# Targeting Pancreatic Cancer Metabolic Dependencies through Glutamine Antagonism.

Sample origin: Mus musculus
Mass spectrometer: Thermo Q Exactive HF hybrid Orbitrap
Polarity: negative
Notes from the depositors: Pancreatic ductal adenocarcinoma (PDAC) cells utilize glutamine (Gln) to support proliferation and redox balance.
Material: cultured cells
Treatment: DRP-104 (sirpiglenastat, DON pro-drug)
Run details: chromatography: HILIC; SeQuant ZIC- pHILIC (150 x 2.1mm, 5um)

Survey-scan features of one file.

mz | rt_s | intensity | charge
91.0289 | 256 | 3.2e5 | -
92.0242 | 256 | 2.8e5 | -
83.0239 | 256 | 2.4e5 | -
121.0507 | 256 | 2.3e5 | -
116.9273 | 264 | 2.8e5 | -
121.0284 | 264 | 2.3e5 | 1
121.0395 | 268 | 1.3e6 | 1
135.9699 | 269 | 5.2e5 | -
106.0398 | 270 | 5.6e5 | -
107.0351 | 270 | 2.2e5 | -
245.0928 | 272 | 3.0e6 | 1
106.0398 | 291 | 4.5e5 | -
125.8986 | 294 | 3.6e5 | -
168.0656 | 314 | 2.4e5 | 1
133.9906 | 323 | 6.6e5 | 1
111.0188 | 339 | 1.7e6 | 1
106.0398 | 340 | 3.1e5 | -
134.0461 | 350 | 6.3e5 | 1
106.0398 | 363 | 2.5e5 | -
132.8667 | 371 | 2.6e5 | -
218.1028 | 375 | 4.1e6 | 1
152.0455 | 376 | 8.2e5 | 1
108.0555 | 378 | 4.4e5 | 1
298.0928 | 384 | 5.9e5 | 1
119.9935 | 387 | 4.2e6 | 1
110.9974 | 395 | 2.4e5 | -
111.0396 | 397 | 2.7e5 | -
110.9976 | 400 | 3.6e5 | 1
111.0188 | 402 | 1.4e7 | 1
82.9530 | 402 | 1.9e6 | -
487.1310 | 402 | 1.2e6 | 1
327.0231 | 402 | 6.9e5 | 1
84.9500 | 402 | 6.7e5 | -
495.1163 | 402 | 3.8e5 | 1
243.0618 | 404 | 9.1e6 | 1
279.0386 | 404 | 1.2e6 | 1
372.0789 | 404 | 4.9e5 | 1
111.0399 | 404 | 3.8e5 | 1
265.0436 | 404 | 2.6e5 | -
306.0573 | 406 | 5.5e5 | 1
408.1406 | 408 | 8.7e5 | 1
418.1676 | 408 | 5.2e5 | -
110.9980 | 410 | 2.3e5 | -
164.0707 | 412 | 4.6e6 | 1
106.0398 | 412 | 3.6e5 | -
128.0090 | 413 | 4.1e6 | -
174.0980 | 413 | 3.4e6 | -
139.0059 | 413 | 3.1e5 | -
170.0198 | 415 | 2.9e5 | -
135.9698 | 418 | 2.2e5 | -
135.0300 | 420 | 5.0e6 | 1
160.0605 | 422 | 2.2e5 | 1
125.8987 | 423 | 2.4e5 | -
157.0122 | 424 | 2.4e5 | 1
89.0080 | 427 | 2.5e5 | 1
71.0127 | 428 | 2.8e5 | -
91.0388 | 429 | 1.2e6 | 1
89.0384 | 432 | 2.8e5 | 1
186.1127 | 433 | 2.4e5 | 1
89.0232 | 434 | 9.5e6 | 1
89.0080 | 436 | 2.7e5 | 1
89.0386 | 437 | 2.1e5 | -
166.0533 | 440 | 4.3e6 | -
170.9959 | 442 | 4.1e5 | -
130.0861 | 444 | 7.6e6 | 1
137.1033 | 444 | 3.6e6 | -
172.9570 | 445 | 6.5e5 | -
139.0058 | 447 | 2.1e5 | -
357.0880 | 450 | 2.2e5 | -
125.8987 | 451 | 2.3e5 | -
128.0597 | 457 | 2.4e5 | -
128.0602 | 459 | 3.8e5 | 1
267.0731 | 462 | 1.1e7 | 1
135.0300 | 462 | 2.3e6 | 1
128.0341 | 463 | 1.6e7 | 1
134.0478 | 463 | 3.4e5 | -
330.0685 | 465 | 7.0e5 | 1
128.0081 | 467 | 3.6e5 | -
150.9198 | 468 | 2.2e5 | -
146.9648 | 470 | 2.2e6 | -
128.0607 | 470 | 3.8e5 | -
273.0755 | 470 | 3.3e5 | -
131.0894 | 471 | 3.3e5 | -
296.0730 | 472 | 9.6e5 | 1
125.8986 | 480 | 2.6e5 | -
148.0426 | 488 | 1.3e6 | -
203.0818 | 488 | 9.5e5 | 1
154.0565 | 490 | 2.2e6 | -
126.0185 | 490 | 9.4e5 | 1
144.0291 | 490 | 8.1e5 | 1
203.0667 | 490 | 2.7e5 | 1
146.0448 | 494 | 2.0e6 | 1
126.9038 | 501 | 3.7e5 | -
172.9570 | 504 | 1.2e6 | -
154.9463 | 504 | 5.3e5 | -
102.0184 | 505 | 3.2e5 | -
170.0562 | 513 | 2.0e6 | 1
344.0216 | 513 | 4.0e5 | -
151.0251 | 517 | 2.1e6 | 1
243.0616 | 518 | 2.8e5 | 1
